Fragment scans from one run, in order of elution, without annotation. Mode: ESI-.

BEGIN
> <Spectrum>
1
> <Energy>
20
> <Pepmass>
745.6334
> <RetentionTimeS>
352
# peak_mz|I(rel)
159.977|27
258.242|100
281.249|69
684.670|36
END

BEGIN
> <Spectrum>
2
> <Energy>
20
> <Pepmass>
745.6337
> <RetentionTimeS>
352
# peak_mz|I(rel)
247.332|63
264.230|60
400.262|100
END

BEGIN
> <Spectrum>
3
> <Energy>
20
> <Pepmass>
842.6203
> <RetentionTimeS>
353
# peak_mz|I(rel)
100.924|17
158.969|22
158.986|100
162.885|23
436.925|20
457.841|18
490.203|80
501.277|18
771.529|19
828.016|26
END

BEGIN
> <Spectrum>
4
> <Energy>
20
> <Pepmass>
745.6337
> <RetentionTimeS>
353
# peak_mz|I(rel)
281.637|34
282.251|100
490.348|40
745.638|74
END

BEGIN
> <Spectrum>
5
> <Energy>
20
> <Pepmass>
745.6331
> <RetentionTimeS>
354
# peak_mz|I(rel)
266.989|85
281.256|100
283.259|100
END

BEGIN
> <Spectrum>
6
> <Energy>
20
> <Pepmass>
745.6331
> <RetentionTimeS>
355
# peak_mz|I(rel)
281.250|9
645.321|100
745.637|13
END

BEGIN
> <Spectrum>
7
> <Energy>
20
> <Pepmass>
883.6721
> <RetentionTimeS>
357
# peak_mz|I(rel)
113.028|13
119.034|16
161.052|27
339.309|19
339.347|8
379.394|9
380.405|18
480.435|10
481.448|27
495.310|37
722.617|10
772.451|8
792.579|24
812.656|10
826.629|19
842.648|7
854.625|9
873.679|8
883.676|100
END

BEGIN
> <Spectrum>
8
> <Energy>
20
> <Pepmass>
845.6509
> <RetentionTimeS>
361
# peak_mz|I(rel)
102.969|10
174.149|11
267.095|16
323.339|11
364.128|11
715.629|14
796.559|14
845.662|100
END

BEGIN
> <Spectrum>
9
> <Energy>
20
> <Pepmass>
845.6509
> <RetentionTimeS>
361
# peak_mz|I(rel)
152.972|38
263.843|48
361.487|100
END

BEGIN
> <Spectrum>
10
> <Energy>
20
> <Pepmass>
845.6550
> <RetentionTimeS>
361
# peak_mz|I(rel)
114.908|14
165.940|14
281.248|21
845.657|100
END

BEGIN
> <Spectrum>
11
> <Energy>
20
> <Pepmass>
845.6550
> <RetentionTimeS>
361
# peak_mz|I(rel)
140.868|41
255.231|54
382.426|31
845.655|100
END

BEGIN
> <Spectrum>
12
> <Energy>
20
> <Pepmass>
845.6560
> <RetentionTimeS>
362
# peak_mz|I(rel)
127.839|26
160.849|29
176.846|29
462.655|32
694.717|32
811.632|32
826.573|30
826.656|100
827.650|71
833.739|29
END

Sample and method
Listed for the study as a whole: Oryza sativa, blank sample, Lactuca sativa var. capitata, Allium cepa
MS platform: Waters Xevo G2 Q-Tof
This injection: tissue: leaf, stem; growth med: soil (promix and vermiculite); organism: Sesamum indicum
Study: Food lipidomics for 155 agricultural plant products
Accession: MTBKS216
